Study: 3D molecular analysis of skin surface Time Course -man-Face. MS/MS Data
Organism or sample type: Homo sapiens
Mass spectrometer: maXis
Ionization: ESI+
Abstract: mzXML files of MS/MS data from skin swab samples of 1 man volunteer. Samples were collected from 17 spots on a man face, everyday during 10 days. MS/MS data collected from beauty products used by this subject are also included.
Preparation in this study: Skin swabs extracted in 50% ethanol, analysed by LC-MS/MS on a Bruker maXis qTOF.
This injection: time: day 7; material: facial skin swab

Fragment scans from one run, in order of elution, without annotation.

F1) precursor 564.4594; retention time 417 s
50-100% | 564.465
15-50% | 99.042 270.277 362.922 539.323 219.278 562.874 561.998 461.010 430.914 175.105 222.126 431.921 263.121

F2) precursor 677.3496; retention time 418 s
50-100% | 351.248 677.354
15-50% | 642.382 350.177 558.398 557.394 306.181 557.406 643.386
0-15% | 113.094 352.271 599.435 545.013 309.127

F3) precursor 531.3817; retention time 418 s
50-100% | 531.385
15-50% | 109.035 235.131 183.101 164.070 497.308 529.341
0-15% | 528.332 200.946 484.358 205.134 336.703 413.285 357.240

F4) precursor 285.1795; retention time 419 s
50-100% | 285.182
0-15% | 267.164 243.226 153.091 207.126 210.878 219.172 135.116 279.775 268.115

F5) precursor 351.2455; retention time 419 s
50-100% | 351.250 285.179
15-50% | 275.963 224.210 313.298 349.277 134.103 109.098 135.005 331.305 349.235 349.265 142.978 225.188

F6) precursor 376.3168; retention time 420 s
50-100% | 376.318
15-50% | 263.200 140.988 374.445 374.294 338.199 195.120 358.267 291.158 373.402 151.076
0-15% | 241.107 305.019 338.169

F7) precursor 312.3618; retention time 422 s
50-100% | 312.363
0-15% | 290.194 213.845 215.107 221.183 213.188 207.034 245.812 271.202 279.147 105.067

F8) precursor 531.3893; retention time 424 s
50-100% | 531.385
0-15% | 529.340 202.962 196.797 509.311 529.380 411.229 288.191 469.356 463.056 237.745 295.231 413.269 419.495

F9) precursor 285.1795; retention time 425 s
50-100% | 285.179
0-15% | 185.161 283.218 175.044 239.202 236.289 183.095 216.924 220.090 257.928 242.222

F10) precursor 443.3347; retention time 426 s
50-100% | 443.333
0-15% | 440.329 289.191 311.290 130.065 330.183 114.095 136.013 203.246 441.290 265.086 267.099 148.997 437.377

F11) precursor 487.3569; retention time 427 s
50-100% | 487.358
15-50% | 421.161 227.182 485.734 142.942 285.172 484.358 221.092 331.197 350.322
0-15% | 150.846 287.178 355.260 484.884

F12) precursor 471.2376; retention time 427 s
50-100% | 471.238
0-15% | 142.937 200.963 248.161 415.368 188.106 307.307 392.300 302.224 356.274 359.101 388.156 468.700 329.034
